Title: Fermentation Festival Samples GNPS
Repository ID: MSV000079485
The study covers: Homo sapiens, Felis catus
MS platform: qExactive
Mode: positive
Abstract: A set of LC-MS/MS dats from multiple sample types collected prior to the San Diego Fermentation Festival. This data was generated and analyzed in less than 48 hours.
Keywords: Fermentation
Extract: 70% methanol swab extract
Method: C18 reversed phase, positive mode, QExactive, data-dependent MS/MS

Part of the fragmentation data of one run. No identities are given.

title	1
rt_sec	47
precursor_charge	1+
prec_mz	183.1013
|m/z|intensity|
|:-:|:-:|
|109.1013|109|
|113.9639|585|
|119.0857|181|
|123.0441|194|
|123.0805|614|
|125.0597|913|
|127.0753|119|
|131.9744|100|
|137.0959|649|
|141.0909|108|
|141.9587|172|
|141.9770|64|
|147.0802|277|
|155.0703|79|
|155.1064|284|
|159.9688|109|
|165.0908|999|
|183.1013|722|
$$$$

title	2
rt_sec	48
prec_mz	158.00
|m/z|intensity|
|:-:|:-:|
|102.0917|29|
|106.9922|769|
|111.9685|64|
|125.0025|999|
|140.0339|60|
|158.0035|50|
$$$$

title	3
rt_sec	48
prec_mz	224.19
|m/z|intensity|
|:-:|:-:|
|114.9484|117|
|137.9637|178|
|150.0270|77|
|153.9591|84|
|155.9743|999|
|156.9826|526|
|174.9937|153|
|177.9556|751|
|200.9189|185|
|200.9723|659|
|206.1198|81|
|218.9285|119|
$$$$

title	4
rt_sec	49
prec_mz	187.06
|m/z|intensity|
|:-:|:-:|
|109.0286|59|
|112.0158|26|
|123.0805|81|
|127.0390|442|
|141.0545|186|
|151.0753|30|
|155.0337|999|
|169.0494|33|
|187.0599|48|
$$$$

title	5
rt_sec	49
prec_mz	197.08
|m/z|intensity|
|:-:|:-:|
|107.0493|33|
|109.0649|77|
|109.1015|62|
|119.0856|40|
|123.0804|45|
|125.0598|302|
|133.1012|85|
|137.0600|61|
|137.0961|100|
|139.0755|31|
|151.0389|999|
|151.0745|80|
|151.1117|80|
|161.0959|115|
|179.0701|459|
|179.1062|188|
|182.0570|53|
|197.0801|220|
$$$$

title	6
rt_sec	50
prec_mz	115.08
|m/z|intensity|
|:-:|:-:|
|104.0322|999|
$$$$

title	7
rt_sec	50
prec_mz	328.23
|m/z|intensity|
|:-:|:-:|
|133.0860|999|
|177.1118|276|
|195.1225|83|
|239.1497|66|
|243.2777|52|
|262.7376|56|
|283.1748|356|
$$$$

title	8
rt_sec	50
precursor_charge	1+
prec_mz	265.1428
|m/z|intensity|
|:-:|:-:|
|105.0701|279|
|119.0855|266|
|121.0648|263|
|135.0802|528|
|147.0806|267|
|159.0802|352|
|159.1165|409|
|161.0961|345|
|165.0909|412|
|175.0752|759|
|175.1115|505|
|187.1114|569|
|201.1272|397|
|203.1064|402|
|211.1118|285|
|229.1217|308|
|247.1321|325|
|265.1413|999|
$$$$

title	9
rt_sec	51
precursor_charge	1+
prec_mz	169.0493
|m/z|intensity|
|:-:|:-:|
|109.0286|304|
|109.0650|49|
|111.0078|55|
|111.0442|51|
|123.0806|26|
|125.0597|38|
|126.0312|160|
|141.0545|999|
|154.0259|49|
|169.0494|759|
$$$$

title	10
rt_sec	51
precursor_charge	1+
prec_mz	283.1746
|m/z|intensity|
|:-:|:-:|
|133.0859|999|
|177.1116|127|
|225.1097|127|
|265.0190|139|
|265.1407|661|
$$$$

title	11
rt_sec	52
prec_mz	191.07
|m/z|intensity|
|:-:|:-:|
|105.9632|25|
|116.9663|288|
|139.9820|484|
|144.9611|24|
|154.9692|57|
|167.9769|999|
|173.0962|22|
|191.0680|76|
$$$$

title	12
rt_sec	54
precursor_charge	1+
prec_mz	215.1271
|m/z|intensity|
|:-:|:-:|
|107.0860|87|
|109.0650|258|
|109.1015|195|
|123.0802|71|
|125.0965|60|
|127.1116|561|
|133.1010|201|
|137.0595|67|
|137.0956|213|
|151.0747|66|
|151.1117|288|
|154.1223|77|
|155.0701|81|
|155.1063|315|
|172.1325|57|
|179.1069|339|
|197.1178|240|
|215.1252|999|
$$$$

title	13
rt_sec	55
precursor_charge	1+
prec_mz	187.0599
|m/z|intensity|
|:-:|:-:|
|109.0286|51|
|112.0157|28|
|123.0804|60|
|127.0390|403|
|141.0545|178|
|151.0752|21|
|155.0337|999|
|169.0494|36|
|187.0600|48|
$$$$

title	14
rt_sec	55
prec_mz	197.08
|m/z|intensity|
|:-:|:-:|
|109.0651|36|
|109.1015|32|
|110.0365|24|
|119.0854|32|
|125.0597|305|
|133.1009|49|
|137.0597|34|
|137.0961|65|
|141.0548|25|
|149.0594|24|
|151.0388|999|
|151.0748|81|
|151.1118|58|
|161.0960|38|
|179.0701|396|
|179.1055|76|
|182.0576|57|
|197.0801|229|
$$$$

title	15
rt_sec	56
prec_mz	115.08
|m/z|intensity|
|:-:|:-:|
|114.9712|546|
|115.0389|34|
|115.0547|33|
|115.0755|999|
|115.0946|332|
|115.1227|54|
$$$$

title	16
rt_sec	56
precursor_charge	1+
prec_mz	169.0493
|m/z|intensity|
|:-:|:-:|
|109.0287|286|
|111.0078|58|
|111.0442|57|
|125.0597|54|
|126.0311|179|
|141.0545|999|
|151.0385|24|
|154.0259|54|
|169.0493|802|
$$$$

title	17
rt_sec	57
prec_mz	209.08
|m/z|intensity|
|:-:|:-:|
|107.0857|117|
|109.0653|117|
|121.0650|122|
|123.0805|242|
|125.0598|158|
|133.1012|122|
|149.0594|173|
|149.0962|154|
|151.0389|183|
|151.0754|128|
|151.1119|185|
|177.0547|212|
|178.0630|196|
|191.0698|129|
|191.1062|114|
|194.0572|342|
|203.9379|160|
|209.0787|999|
$$$$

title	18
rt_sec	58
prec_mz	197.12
|m/z|intensity|
|:-:|:-:|
|109.0649|32|
|109.1016|28|
|110.0365|23|
|111.0442|21|
|116.9663|24|
|119.0855|23|
|125.0597|289|
|133.1015|38|
|137.0596|26|
|137.0959|39|
|149.0594|29|
|151.0388|999|
|151.0744|52|
|151.1117|38|
|161.0961|32|
|179.0701|380|
|179.1055|76|
|182.0569|39|
$$$$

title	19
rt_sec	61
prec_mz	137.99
|m/z|intensity|
|:-:|:-:|
|114.9710|999|
|137.9868|670|
$$$$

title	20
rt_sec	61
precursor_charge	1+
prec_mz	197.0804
|m/z|intensity|
|:-:|:-:|
|109.0649|20|
|109.1013|31|
|110.0364|22|
|125.0598|286|
|133.1014|34|
|137.0594|24|
|137.0962|35|
|151.0388|999|
|151.0743|45|
|151.1112|30|
|161.0957|24|
|179.0700|422|
|179.1053|56|
|182.0567|28|
|197.0801|190|
$$$$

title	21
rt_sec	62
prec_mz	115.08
|m/z|intensity|
|:-:|:-:|
|114.9713|535|
|115.0395|79|
|115.0755|999|
|115.0949|575|
$$$$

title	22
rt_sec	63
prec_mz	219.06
|m/z|intensity|
|:-:|:-:|
|119.0852|39|
|154.9315|44|
|172.9425|114|
|173.1174|32|
|177.0916|31|
|177.9328|52|
|184.1044|95|
|190.9526|46|
|191.0588|53|
|194.9436|203|
|195.9430|999|
|203.1429|33|
|213.9530|49|
|219.0618|136|
$$$$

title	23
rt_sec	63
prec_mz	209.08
|m/z|intensity|
|:-:|:-:|
|107.0858|96|
|109.0650|118|
|121.0651|118|
|123.0806|234|
|149.0594|136|
|149.0958|106|
|151.0387|153|
|151.1115|131|
|163.1116|85|
|177.0543|133|
|178.0623|226|
|179.0336|81|
|181.0858|85|
|191.0695|104|
|191.1058|80|
|194.0574|315|
|203.9379|84|
|209.0784|999|
$$$$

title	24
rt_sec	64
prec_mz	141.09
|m/z|intensity|
|:-:|:-:|
|115.9705|46|
|116.9662|376|
|117.9662|999|
|123.0805|83|
|123.1164|38|
|126.9716|34|
|141.0907|110|
$$$$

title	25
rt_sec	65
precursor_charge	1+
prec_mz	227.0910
|m/z|intensity|
|:-:|:-:|
|109.0651|162|
|109.1018|167|
|121.1012|194|
|123.0807|311|
|125.0597|214|
|125.0961|164|
|139.0753|206|
|140.0468|167|
|149.0963|228|
|151.1113|216|
|155.0701|418|
|166.0624|194|
|167.0701|852|
|178.0622|527|
|181.0493|999|
|181.0851|249|
|209.0806|673|
|227.0911|283|
$$$$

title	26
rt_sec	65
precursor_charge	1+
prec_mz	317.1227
|m/z|intensity|
|:-:|:-:|
|153.0542|72|
|167.0705|299|
|170.0574|183|
|178.0620|185|
|182.0565|306|
|185.0807|249|
|194.0574|999|
|195.0643|61|
|197.0803|883|
|209.0799|427|
|220.0728|63|
|221.0809|159|
|223.0974|75|
|227.0914|77|
|235.0961|133|
|251.0913|170|
|263.0907|495|
|281.1031|55|
$$$$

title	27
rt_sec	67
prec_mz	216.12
|m/z|intensity|
|:-:|:-:|
|135.0802|61|
|139.0754|66|
|153.0908|54|
|163.0750|128|
|174.9376|35|
|181.0856|999|
|192.9481|339|
|198.1485|60|
|199.0961|139|
$$$$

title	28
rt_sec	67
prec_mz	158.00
|m/z|intensity|
|:-:|:-:|
|106.9922|753|
|111.9687|54|
|125.0026|999|
|140.0341|33|
|158.0030|32|
$$$$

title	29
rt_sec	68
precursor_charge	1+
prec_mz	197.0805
|m/z|intensity|
|:-:|:-:|
|110.0362|23|
|125.0598|276|
|149.0598|24|
|151.0388|999|
|151.0743|49|
|179.0700|392|
|197.0805|163|
$$$$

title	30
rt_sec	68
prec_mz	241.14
|m/z|intensity|
|:-:|:-:|
|107.0858|20|
|109.0652|17|
|111.0807|24|
|123.0804|22|
|125.0599|44|
|163.1116|17|
|165.0910|18|
|167.0702|17|
|176.9327|49|
|181.0490|52|
|181.0848|41|
|194.9434|553|
|195.1018|18|
|205.1221|39|
|212.9536|41|
|217.9592|346|
|223.1324|51|
|241.1407|999|
$$$$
